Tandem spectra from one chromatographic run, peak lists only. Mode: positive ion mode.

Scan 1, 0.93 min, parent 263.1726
86.095 <100>, 87.099 <7>, 98.059 <11>, 120.078 <10>, 129.101 <7>, 130.085 <11>, 147.111 <16>, 157.132 <94>, 158.137 <14>, 162.088 <7>, 185.128 <11>, 226.155 <8>, 244.165 <65>, 245.169 <12>

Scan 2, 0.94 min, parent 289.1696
84.079 <100>, 86.094 <16>, 101.106 <12>, 129.101 <55>, 136.075 <66>, 155.116 <11>, 165.052 <16>, 181.133 <23>, 182.080 <18>, 183.148 <13>, 200.137 <13>, 271.213 <12>, 279.134 <25>, 282.180 <13>

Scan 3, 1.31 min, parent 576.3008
110.071 <28>, 155.092 <23>, 217.119 <36>, 235.119 <19>, 249.099 <10>, 266.125 <30>, 314.171 <100>, 315.174 <17>, 363.178 <15>, 419.720 <25>, 420.221 <12>, 428.215 <9>, 468.247 <14>, 576.300 <59>

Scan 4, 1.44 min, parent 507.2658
84.080 <10>, 110.071 <40>, 129.102 <11>, 136.076 <12>, 147.113 <5>, 215.139 <14>, 244.166 <27>, 249.124 <5>, 261.124 <24>, 262.127 <5>, 266.161 <9>, 338.846 <11>, 377.195 <4>, 507.266 <100>

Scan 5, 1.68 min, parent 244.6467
84.044 <4>, 84.079 <8>, 85.083 <4>, 86.094 <10>, 87.100 <3>, 120.079 <15>, 129.099 <8>, 130.064 <100>, 131.068 <11>, 147.114 <8>, 158.097 <5>, 170.063 <4>, 197.128 <6>, 217.132 <10>

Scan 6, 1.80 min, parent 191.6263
83.059 <11>, 86.096 <100>, 87.098 <6>, 93.043 <5>, 94.071 <4>, 110.071 <90>, 122.073 <4>, 138.067 <11>, 156.128 <3>, 161.068 <3>, 164.103 <4>, 166.061 <6>, 177.058 <5>, 178.133 <3>

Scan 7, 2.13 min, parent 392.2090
86.093 <50>, 110.068 <27>, 116.067 <74>, 129.097 <12>, 136.072 <83>, 183.144 <66>, 211.139 <43>, 244.159 <19>, 249.154 <100>, 250.156 <14>, 277.149 <28>, 279.139 <13>, 295.161 <12>, 392.209 <25>

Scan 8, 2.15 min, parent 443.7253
86.092 <35>, 110.066 <32>, 129.096 <14>, 136.070 <21>, 166.054 <22>, 207.116 <14>, 217.110 <75>, 235.109 <88>, 273.154 <29>, 287.149 <19>, 314.158 <100>, 328.680 <25>, 335.675 <25>, 363.165 <43>

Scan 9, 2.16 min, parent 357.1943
84.039 <62>, 84.075 <43>, 86.091 <100>, 102.049 <27>, 115.079 <24>, 129.095 <91>, 130.042 <25>, 148.052 <75>, 226.107 <71>, 227.132 <16>, 228.159 <16>, 261.130 <17>, 339.185 <29>, 342.231 <16>

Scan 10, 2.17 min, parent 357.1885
84.037 <58>, 84.074 <39>, 86.089 <100>, 102.047 <26>, 115.078 <21>, 129.093 <87>, 130.041 <28>, 148.050 <81>, 213.132 <19>, 226.103 <74>, 228.155 <16>, 261.127 <20>, 339.179 <37>, 342.227 <18>

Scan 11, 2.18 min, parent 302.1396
84.037 <81>, 86.089 <13>, 98.052 <13>, 130.040 <71>, 136.066 <85>, 147.066 <29>, 169.121 <43>, 197.114 <100>, 198.116 <15>, 215.113 <19>, 227.087 <45>, 233.112 <35>, 244.112 <96>, 261.104 <35>

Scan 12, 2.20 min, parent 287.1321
112.075 <12>, 116.058 <100>, 117.062 <6>, 120.068 <13>, 127.073 <10>, 142.083 <46>, 155.065 <6>, 156.078 <7>, 157.092 <5>, 169.091 <10>, 186.116 <16>, 197.083 <6>, 214.108 <65>, 215.111 <6>

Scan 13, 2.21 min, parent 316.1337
104.042 <19>, 112.075 <18>, 141.088 <7>, 157.092 <6>, 183.105 <18>, 188.075 <21>, 195.056 <7>, 200.131 <25>, 213.066 <15>, 227.090 <9>, 229.131 <33>, 255.083 <10>, 272.108 <100>, 273.111 <12>

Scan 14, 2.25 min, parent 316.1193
84.031 <37>, 84.067 <22>, 86.083 <24>, 102.039 <15>, 104.037 <24>, 112.070 <15>, 120.062 <28>, 129.082 <38>, 130.031 <29>, 188.067 <22>, 200.121 <20>, 229.122 <32>, 240.098 <17>, 272.095 <100>

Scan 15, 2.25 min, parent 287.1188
86.082 <10>, 110.052 <9>, 112.068 <13>, 116.053 <100>, 120.062 <21>, 127.067 <7>, 142.076 <31>, 155.058 <4>, 156.067 <6>, 169.084 <13>, 186.108 <11>, 197.074 <5>, 214.099 <54>, 215.097 <6>

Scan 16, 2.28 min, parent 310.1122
84.065 <18>, 104.033 <84>, 105.036 <5>, 120.058 <18>, 129.078 <12>, 130.062 <11>, 147.086 <19>, 217.095 <17>, 226.115 <7>, 244.122 <100>, 245.091 <11>, 245.101 <12>, 245.120 <10>, 286.116 <8>

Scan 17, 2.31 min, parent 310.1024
84.062 <14>, 104.030 <92>, 106.026 <4>, 116.045 <5>, 120.055 <12>, 129.074 <10>, 130.059 <9>, 147.081 <15>, 199.074 <4>, 217.088 <15>, 226.107 <9>, 244.114 <100>, 245.095 <15>, 286.106 <10>

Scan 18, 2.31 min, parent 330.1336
86.077 <43>, 104.030 <11>, 128.079 <100>, 129.078 <13>, 157.101 <8>, 173.092 <10>, 185.089 <13>, 185.125 <37>, 195.072 <18>, 213.079 <30>, 213.116 <21>, 217.072 <30>, 244.114 <10>, 330.133 <22>

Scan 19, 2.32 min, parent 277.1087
84.025 <50>, 84.061 <11>, 86.076 <76>, 115.060 <10>, 130.020 <53>, 147.043 <22>, 169.096 <19>, 183.107 <38>, 197.084 <16>, 211.097 <100>, 212.099 <10>, 227.052 <34>, 244.074 <69>, 245.077 <12>

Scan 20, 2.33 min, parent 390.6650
84.061 <44>, 86.076 <10>, 129.072 <15>, 130.020 <9>, 147.043 <26>, 181.092 <7>, 183.108 <15>, 197.120 <8>, 211.096 <7>, 227.052 <9>, 244.074 <100>, 245.076 <11>, 341.144 <9>, 341.178 <12>

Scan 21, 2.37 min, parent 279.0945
86.072 <100>, 87.075 <6>, 103.026 <3>, 120.047 <65>, 121.050 <5>, 166.041 <15>, 233.103 <2>, 279.095 <14>

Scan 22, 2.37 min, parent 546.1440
116.038 <14>, 136.038 <26>, 143.078 <9>, 211.086 <6>, 233.065 <40>, 234.068 <6>, 261.052 <74>, 262.055 <10>, 268.093 <14>, 279.058 <10>, 286.099 <34>, 376.085 <100>, 377.088 <21>, 431.112 <7>

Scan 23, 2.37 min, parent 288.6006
83.037 <3>, 86.072 <29>, 110.040 <100>, 111.043 <6>, 116.038 <82>, 117.041 <5>, 138.028 <3>, 161.065 <5>, 178.085 <24>, 206.073 <3>, 223.095 <45>, 224.097 <6>, 251.082 <53>, 252.084 <7>

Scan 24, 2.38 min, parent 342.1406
86.071 <15>, 183.096 <11>, 211.083 <13>, 229.089 <100>, 230.091 <11>, 342.141 <23>

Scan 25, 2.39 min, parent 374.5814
84.056 <16>, 86.071 <32>, 116.036 <52>, 120.046 <22>, 147.070 <24>, 167.033 <65>, 185.038 <39>, 215.023 <14>, 217.070 <14>, 233.029 <48>, 242.081 <12>, 244.095 <100>, 245.078 <12>, 245.094 <13>

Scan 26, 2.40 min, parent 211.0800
86.069 <11>, 98.030 <4>, 114.056 <3>, 127.049 <1>, 138.086 <6>, 153.019 <1>, 154.027 <12>, 155.032 <2>, 155.107 <4>, 166.072 <1>, 183.094 <11>, 184.096 <1>, 194.059 <1>, 211.080 <100>

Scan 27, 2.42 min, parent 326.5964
84.015 <7>, 86.067 <36>, 130.006 <15>, 147.027 <22>, 169.076 <22>, 185.103 <43>, 186.105 <5>, 191.083 <5>, 197.062 <14>, 213.088 <19>, 227.026 <12>, 244.048 <100>, 245.051 <10>, 310.109 <14>

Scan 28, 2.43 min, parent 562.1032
104.017 <11>, 130.042 <11>, 141.018 <3>, 157.044 <3>, 175.049 <8>, 185.030 <10>, 203.034 <7>, 229.078 <100>, 230.081 <13>, 316.027 <9>, 334.032 <3>, 360.075 <14>, 361.077 <3>, 562.103 <4>

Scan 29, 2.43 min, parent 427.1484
86.067 <9>, 128.064 <20>, 155.029 <6>, 167.062 <7>, 185.067 <8>, 185.103 <6>, 195.047 <23>, 211.074 <6>, 213.052 <14>, 215.067 <100>, 216.070 <10>, 272.070 <19>, 314.066 <6>, 409.108 <6>

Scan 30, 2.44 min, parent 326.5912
84.014 <9>, 86.065 <39>, 116.029 <11>, 128.062 <15>, 130.004 <15>, 147.024 <25>, 169.074 <26>, 185.100 <42>, 197.059 <20>, 213.084 <20>, 227.024 <17>, 244.043 <100>, 245.045 <12>, 310.105 <14>

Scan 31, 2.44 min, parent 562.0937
104.016 <11>, 130.040 <10>, 141.017 <3>, 157.042 <2>, 175.046 <6>, 185.027 <10>, 203.031 <7>, 229.074 <100>, 230.077 <12>, 316.022 <8>, 334.026 <2>, 360.070 <15>, 361.072 <3>, 562.093 <4>

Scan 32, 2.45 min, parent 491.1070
136.025 <22>, 229.071 <100>, 230.074 <16>, 235.058 <14>, 263.042 <6>

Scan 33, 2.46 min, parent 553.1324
86.064 <5>, 167.020 <8>, 183.082 <7>, 184.040 <6>, 195.005 <5>, 211.067 <9>, 212.025 <14>, 229.071 <31>, 309.032 <11>, 325.068 <18>, 326.054 <5>, 343.073 <9>, 440.090 <16>, 553.133 <100>

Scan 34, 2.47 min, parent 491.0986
86.063 <5>, 120.034 <10>, 136.023 <29>, 199.031 <4>, 211.063 <4>, 217.051 <5>, 229.033 <6>, 229.067 <100>, 230.070 <13>, 235.055 <9>, 245.033 <6>, 263.040 <9>, 344.050 <17>, 374.028 <5>

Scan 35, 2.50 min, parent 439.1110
86.060 <27>, 98.019 <7>, 116.022 <7>, 126.002 <9>, 183.074 <41>, 211.057 <68>, 212.060 <9>, 215.051 <5>, 229.060 <100>, 230.063 <10>, 324.093 <10>, 326.073 <97>, 327.075 <15>, 439.110 <37>

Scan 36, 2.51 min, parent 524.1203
86.059 <11>, 116.020 <25>, 169.061 <66>, 185.086 <19>, 197.044 <99>, 198.047 <11>, 213.068 <22>, 215.047 <8>, 310.080 <39>, 312.059 <100>, 313.061 <15>, 381.123 <11>, 409.107 <32>, 410.110 <7>

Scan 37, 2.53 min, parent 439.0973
86.057 <36>, 98.016 <5>, 116.019 <24>, 183.068 <59>, 184.070 <6>, 211.051 <100>, 212.052 <10>, 229.053 <40>, 296.103 <5>, 324.085 <65>, 325.087 <10>, 326.063 <34>, 327.065 <6>, 439.097 <86>

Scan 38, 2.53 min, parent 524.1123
86.057 <14>, 116.019 <29>, 169.058 <79>, 185.083 <20>, 197.042 <100>, 198.044 <11>, 213.066 <23>, 215.044 <9>, 263.022 <16>, 310.075 <42>, 312.054 <95>, 313.058 <16>, 381.117 <10>, 409.099 <32>

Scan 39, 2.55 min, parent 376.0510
86.056 <8>, 110.021 <4>, 116.017 <3>, 120.025 <41>, 183.065 <3>, 185.079 <9>, 213.063 <5>, 217.034 <19>, 218.035 <3>, 229.050 <100>, 230.053 <11>, 245.017 <17>, 246.020 <3>, 376.051 <32>

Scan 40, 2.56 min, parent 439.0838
86.055 <46>, 98.013 <5>, 116.015 <27>, 183.063 <55>, 184.066 <6>, 211.044 <100>, 212.047 <11>, 213.059 <9>, 229.046 <39>, 324.075 <64>, 325.078 <9>, 326.053 <39>, 327.057 <5>, 439.084 <85>

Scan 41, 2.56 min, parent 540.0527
86.054 <20>, 141.034 <12>, 155.044 <16>, 183.025 <10>, 183.062 <17>, 200.045 <73>, 201.047 <8>, 211.044 <11>, 215.037 <100>, 216.039 <13>, 228.027 <21>, 308.052 <9>, 316.037 <8>, 409.049 <7>

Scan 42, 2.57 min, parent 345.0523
86.053 <25>, 110.017 <100>, 116.013 <31>, 137.999 <6>, 165.978 <7>, 178.046 <31>, 183.059 <5>, 217.044 <8>, 223.046 <56>, 229.043 <72>, 230.045 <8>, 234.009 <6>, 251.027 <87>, 252.029 <12>

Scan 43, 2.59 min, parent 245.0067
98.010 <11>, 103.002 <3>, 120.021 <56>, 121.024 <5>, 125.008 <1>, 126.014 <1>, 152.991 <5>, 153.996 <39>, 154.999 <6>, 172.026 <7>, 217.026 <8>, 245.006 <100>

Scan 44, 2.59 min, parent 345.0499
86.053 <29>, 110.015 <98>, 116.012 <45>, 137.997 <8>, 165.979 <7>, 178.045 <29>, 183.059 <7>, 217.041 <12>, 223.044 <50>, 229.041 <77>, 230.043 <7>, 234.009 <7>, 251.025 <100>, 252.027 <13>

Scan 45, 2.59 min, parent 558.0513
171.064 <3>, 199.046 <3>, 263.009 <21>, 264.011 <4>, 360.013 <100>, 361.016 <21>, 362.018 <2>

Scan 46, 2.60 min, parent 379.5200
84.002 <20>, 102.004 <46>, 118.027 <100>, 120.020 <35>, 143.046 <69>, 171.028 <53>, 199.008 <28>, 217.025 <86>, 226.990 <58>, 229.004 <35>, 245.007 <68>, 268.033 <49>, 326.011 <19>, 344.012 <66>

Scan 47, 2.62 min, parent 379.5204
84.002 <24>, 102.004 <56>, 118.027 <100>, 120.021 <40>, 143.047 <67>, 171.028 <38>, 183.023 <20>, 199.010 <32>, 217.026 <83>, 226.990 <60>, 229.005 <34>, 245.008 <68>, 268.034 <53>, 344.011 <74>

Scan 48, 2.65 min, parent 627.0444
120.022 <7>, 127.024 <11>, 155.005 <22>, 183.060 <4>, 217.028 <14>, 229.043 <43>, 230.000 <3>, 230.046 <4>, 245.010 <6>, 286.037 <12>, 383.043 <56>, 384.045 <10>, 530.041 <3>, 627.045 <100>

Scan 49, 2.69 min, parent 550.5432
127.028 <6>, 136.014 <28>, 155.011 <20>, 183.066 <10>, 212.991 <11>, 217.035 <15>, 230.010 <100>, 231.012 <12>, 235.038 <15>, 245.017 <9>, 252.020 <5>, 263.020 <9>, 337.071 <12>, 365.053 <18>

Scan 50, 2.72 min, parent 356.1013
86.058 <46>, 98.053 <12>, 126.037 <10>, 132.043 <28>, 154.092 <63>, 155.098 <7>, 197.043 <26>, 197.079 <13>, 198.045 <7>, 211.091 <17>, 239.074 <21>, 243.067 <100>, 338.003 <9>, 356.101 <60>

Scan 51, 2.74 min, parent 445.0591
120.030 <10>, 127.033 <15>, 136.018 <100>, 137.021 <10>, 155.016 <20>, 217.043 <26>, 229.059 <61>, 235.046 <60>, 245.027 <21>, 263.030 <15>, 286.056 <14>, 383.070 <58>, 384.072 <13>, 399.038 <33>

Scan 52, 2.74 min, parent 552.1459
86.060 <17>, 183.073 <29>, 211.056 <36>, 212.059 <4>, 229.059 <100>, 230.017 <7>, 230.062 <11>, 324.093 <28>, 325.097 <5>, 342.097 <14>, 343.099 <4>, 421.106 <3>, 439.106 <10>, 552.146 <98>

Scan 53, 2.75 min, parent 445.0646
120.031 <12>, 127.035 <17>, 136.020 <100>, 137.023 <11>, 155.017 <21>, 217.046 <27>, 229.062 <60>, 235.048 <59>, 245.029 <23>, 263.033 <18>, 286.060 <14>, 383.074 <55>, 384.076 <12>, 399.041 <33>

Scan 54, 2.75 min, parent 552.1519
86.060 <16>, 116.022 <3>, 183.074 <25>, 211.058 <32>, 212.060 <5>, 229.062 <100>, 230.021 <11>, 230.063 <10>, 324.097 <28>, 325.099 <4>, 342.099 <14>, 421.106 <4>, 439.111 <7>, 552.152 <83>

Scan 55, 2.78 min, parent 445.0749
86.062 <12>, 120.035 <13>, 127.038 <12>, 136.023 <100>, 155.020 <18>, 217.051 <26>, 229.067 <58>, 235.053 <72>, 245.034 <21>, 263.038 <16>, 286.067 <16>, 383.083 <64>, 384.085 <13>, 399.052 <27>

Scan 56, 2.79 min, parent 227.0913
86.063 <54>, 87.067 <2>, 96.048 <2>, 98.059 <2>, 114.050 <12>, 154.010 <2>, 154.100 <18>, 180.032 <2>, 182.086 <15>, 183.025 <3>, 183.091 <2>, 199.105 <15>, 200.113 <2>, 227.091 <100>

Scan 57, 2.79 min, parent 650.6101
86.065 <12>, 155.024 <14>, 173.064 <21>, 183.081 <17>, 201.049 <28>, 229.070 <36>, 230.028 <100>, 231.031 <11>, 244.039 <15>, 245.039 <11>, 300.080 <16>, 360.060 <11>, 440.087 <23>, 594.106 <11>

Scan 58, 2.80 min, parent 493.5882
86.063 <12>, 116.027 <100>, 136.025 <34>, 155.024 <10>, 183.080 <9>, 217.053 <13>, 229.070 <12>, 235.056 <23>, 245.037 <11>, 263.041 <8>, 337.099 <11>, 365.085 <17>, 399.056 <11>, 480.105 <10>

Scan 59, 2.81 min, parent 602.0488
116.029 <48>, 120.037 <31>, 167.021 <34>, 217.055 <99>, 218.057 <15>, 245.040 <54>, 263.044 <12>, 340.010 <77>, 360.063 <100>, 361.065 <28>, 459.041 <60>, 460.045 <15>, 487.026 <34>, 602.047 <13>

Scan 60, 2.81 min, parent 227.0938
84.050 <3>, 86.064 <53>, 112.072 <2>, 114.050 <15>, 154.102 <10>, 155.105 <3>, 171.054 <2>, 180.022 <2>, 182.088 <10>, 183.027 <4>, 183.087 <3>, 199.109 <13>, 200.103 <2>, 227.093 <100>

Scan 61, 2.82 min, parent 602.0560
116.030 <51>, 120.038 <27>, 167.023 <31>, 217.058 <100>, 218.061 <14>, 245.043 <54>, 263.047 <16>, 340.015 <74>, 341.017 <20>, 360.067 <93>, 361.070 <21>, 459.047 <56>, 487.031 <38>, 602.057 <14>

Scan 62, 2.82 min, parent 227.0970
86.065 <39>, 112.079 <1>, 114.052 <13>, 115.047 <3>, 116.032 <2>, 141.050 <3>, 154.104 <10>, 155.106 <2>, 181.035 <2>, 182.092 <19>, 183.091 <4>, 199.114 <15>, 200.115 <2>, 227.096 <100>

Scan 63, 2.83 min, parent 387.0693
86.066 <12>, 116.029 <9>, 120.038 <10>, 130.019 <25>, 156.025 <21>, 183.029 <51>, 184.011 <71>, 188.005 <19>, 229.018 <100>, 230.023 <9>, 231.034 <6>, 257.002 <9>, 342.059 <11>, 387.064 <12>

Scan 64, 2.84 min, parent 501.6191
86.067 <37>, 120.039 <18>, 136.029 <68>, 155.029 <22>, 185.103 <62>, 213.089 <49>, 217.061 <23>, 229.079 <100>, 230.080 <12>, 245.046 <19>, 286.079 <17>, 383.101 <59>, 384.104 <13>, 399.070 <24>

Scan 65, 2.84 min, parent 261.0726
86.067 <29>, 103.020 <7>, 105.033 <9>, 112.995 <4>, 114.053 <11>, 120.040 <100>, 121.043 <12>, 132.038 <4>, 170.049 <5>, 188.081 <20>, 216.066 <9>, 233.085 <25>, 234.091 <6>, 261.072 <82>

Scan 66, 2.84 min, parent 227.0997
86.066 <62>, 98.027 <5>, 99.010 <4>, 99.062 <3>, 152.998 <4>, 153.050 <4>, 154.115 <4>, 180.058 <5>, 181.041 <14>, 182.054 <5>, 182.094 <11>, 199.111 <6>, 211.035 <7>, 227.098 <100>

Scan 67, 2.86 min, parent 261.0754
86.067 <32>, 103.020 <6>, 114.054 <7>, 120.042 <70>, 121.044 <8>, 130.023 <4>, 132.038 <4>, 148.022 <4>, 188.081 <21>, 216.067 <13>, 217.069 <4>, 220.032 <4>, 233.091 <30>, 261.074 <100>

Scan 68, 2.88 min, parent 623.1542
86.070 <7>, 120.045 <5>, 156.053 <5>, 183.094 <5>, 212.039 <19>, 229.086 <100>, 230.090 <12>, 281.067 <15>, 309.053 <11>, 344.077 <6>, 395.074 <16>, 440.119 <15>, 606.132 <21>, 607.140 <7>

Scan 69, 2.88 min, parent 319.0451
86.069 <5>, 132.017 <8>, 145.006 <3>, 160.000 <9>, 178.007 <100>, 179.013 <5>, 187.992 <5>, 205.010 <21>, 205.994 <23>, 207.001 <4>, 255.051 <6>, 273.052 <77>, 274.053 <8>, 319.045 <39>

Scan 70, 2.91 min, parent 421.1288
136.061 <2>, 151.081 <69>, 152.083 <7>, 169.085 <2>, 179.068 <14>, 207.056 <100>, 208.058 <11>, 215.080 <77>, 216.083 <8>

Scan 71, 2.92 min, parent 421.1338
151.083 <59>, 152.086 <5>, 169.090 <4>, 179.072 <14>, 207.058 <100>, 208.061 <11>, 215.083 <72>, 216.087 <6>

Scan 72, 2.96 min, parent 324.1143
121.046 <3>, 137.037 <15>, 138.044 <2>, 150.043 <7>, 151.049 <3>, 151.086 <21>, 152.091 <2>, 167.076 <3>, 178.032 <6>, 179.075 <34>, 180.078 <4>, 207.063 <30>, 208.066 <3>, 324.115 <100>

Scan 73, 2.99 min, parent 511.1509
130.038 <33>, 131.041 <3>, 227.071 <55>, 228.074 <9>, 229.107 <20>, 230.110 <3>, 255.060 <100>, 256.064 <16>, 283.050 <48>, 284.053 <8>, 380.083 <8>

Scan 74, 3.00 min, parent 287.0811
82.050 <11>, 100.055 <30>, 130.037 <22>, 132.052 <11>, 146.030 <53>, 158.047 <26>, 170.027 <17>, 183.055 <21>, 188.032 <100>, 189.038 <12>, 196.076 <10>, 224.050 <11>, 229.050 <19>, 287.080 <67>

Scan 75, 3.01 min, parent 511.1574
130.039 <26>, 131.042 <3>, 227.074 <49>, 228.077 <8>, 229.110 <20>, 255.064 <100>, 256.067 <16>, 283.053 <46>, 284.057 <7>, 380.087 <7>, 381.091 <2>

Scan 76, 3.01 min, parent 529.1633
130.039 <38>, 131.042 <3>, 134.071 <3>, 209.066 <2>, 227.074 <72>, 228.077 <10>, 229.111 <29>, 230.113 <5>, 255.064 <100>, 256.066 <19>, 283.053 <62>, 284.057 <10>, 380.087 <20>, 381.090 <4>

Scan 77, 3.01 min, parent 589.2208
133.998 <4>, 151.021 <27>, 152.006 <9>, 163.018 <16>, 184.040 <20>, 219.070 <21>, 229.111 <25>, 236.094 <37>, 237.093 <5>, 264.083 <29>, 319.082 <7>, 326.144 <100>, 327.148 <15>, 347.071 <7>

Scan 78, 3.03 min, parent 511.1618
86.078 <8>, 116.048 <16>, 120.059 <7>, 130.040 <31>, 147.050 <7>, 227.078 <60>, 229.114 <42>, 245.067 <30>, 255.067 <100>, 256.070 <17>, 283.058 <49>, 284.058 <9>, 335.092 <10>, 380.096 <10>

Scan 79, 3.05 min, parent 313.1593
86.082 <22>, 126.106 <25>, 132.077 <15>, 154.090 <14>, 166.094 <14>, 168.109 <88>, 181.045 <22>, 196.103 <13>, 221.073 <12>, 227.049 <14>, 255.033 <18>, 267.071 <18>, 271.154 <14>, 313.160 <100>

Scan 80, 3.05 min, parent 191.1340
77.047 <17>, 97.084 <9>, 110.025 <4>, 111.036 <2>, 115.093 <100>, 116.094 <9>, 117.071 <15>, 122.061 <3>, 162.072 <3>, 173.020 <2>, 173.084 <3>, 173.132 <2>, 177.029 <4>, 191.132 <9>

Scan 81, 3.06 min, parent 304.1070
119.053 <8>, 129.047 <5>, 132.060 <7>, 156.055 <5>, 171.040 <15>, 188.113 <22>, 230.044 <100>, 231.049 <7>, 234.110 <15>, 240.100 <5>, 258.107 <10>, 286.099 <41>, 287.100 <6>, 304.107 <35>

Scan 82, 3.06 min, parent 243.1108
120.061 <3>, 121.056 <8>, 122.063 <8>, 123.072 <4>, 134.061 <15>, 152.070 <5>, 154.049 <3>, 156.055 <3>, 184.056 <4>, 197.079 <4>, 213.106 <9>, 225.104 <5>, 226.106 <5>, 243.110 <100>

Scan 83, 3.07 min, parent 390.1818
86.083 <6>, 105.053 <5>, 120.062 <19>, 130.046 <7>, 132.061 <37>, 188.116 <93>, 189.119 <10>, 231.115 <6>, 245.129 <25>, 273.120 <37>, 274.122 <5>, 277.114 <100>, 278.116 <14>, 390.182 <66>

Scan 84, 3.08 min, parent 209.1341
86.081 <8>, 115.095 <21>, 122.065 <5>, 123.072 <6>, 133.052 <5>, 134.064 <6>, 135.073 <9>, 153.079 <39>, 154.087 <3>, 173.125 <4>, 179.132 <5>, 183.125 <3>, 191.130 <21>, 209.135 <100>

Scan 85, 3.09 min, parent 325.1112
108.027 <9>, 117.041 <5>, 120.064 <41>, 130.051 <4>, 132.063 <30>, 178.062 <100>, 179.065 <9>, 179.089 <4>, 188.042 <3>, 193.056 <4>, 222.097 <4>, 244.095 <3>, 276.133 <6>, 325.109 <10>

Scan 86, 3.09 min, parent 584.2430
86.085 <33>, 116.053 <32>, 146.015 <42>, 164.021 <39>, 183.124 <57>, 211.115 <78>, 229.124 <40>, 230.080 <32>, 231.093 <88>, 259.086 <63>, 326.164 <100>, 344.137 <25>, 356.123 <71>, 360.141 <34>

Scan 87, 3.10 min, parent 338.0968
128.032 <13>, 130.049 <16>, 222.102 <15>, 246.096 <9>, 259.067 <8>, 260.074 <18>, 268.103 <24>, 274.089 <40>, 275.095 <9>, 292.096 <11>, 305.067 <15>, 320.090 <100>, 321.092 <22>, 338.100 <26>

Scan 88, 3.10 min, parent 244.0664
91.044 <9>, 103.042 <11>, 105.057 <14>, 120.066 <12>, 128.044 <10>, 131.028 <9>, 154.055 <18>, 168.055 <13>, 170.077 <49>, 171.080 <22>, 198.067 <91>, 199.072 <17>, 216.078 <100>, 217.081 <10>

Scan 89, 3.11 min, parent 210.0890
80.039 <12>, 86.086 <19>, 98.046 <13>, 108.033 <26>, 134.070 <7>, 135.076 <9>, 136.097 <47>, 138.112 <15>, 153.085 <11>, 154.058 <8>, 155.140 <7>, 164.088 <86>, 182.098 <100>, 183.100 <13>

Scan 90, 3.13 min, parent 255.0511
127.041 <3>, 128.035 <3>, 153.042 <3>, 154.049 <26>, 155.046 <4>, 179.042 <5>, 181.058 <75>, 182.060 <10>, 209.050 <26>, 210.053 <4>, 227.058 <91>, 228.062 <12>, 237.042 <12>, 255.051 <100>

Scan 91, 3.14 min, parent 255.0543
128.038 <2>, 154.051 <19>, 155.050 <3>, 179.044 <2>, 180.051 <2>, 181.060 <54>, 182.046 <5>, 182.063 <6>, 209.053 <19>, 210.055 <4>, 227.061 <72>, 228.065 <11>, 237.045 <12>, 255.054 <100>

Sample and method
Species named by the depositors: Escherichia coli
Mass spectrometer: maXis 4G
Extract: solid-phase extraction, methanol eluate
Medium: tryptic soy broth
Material: culture supernatant
Project: AMG Bloom Attack
Tags: bacteria, cultures, bloom
MassIVE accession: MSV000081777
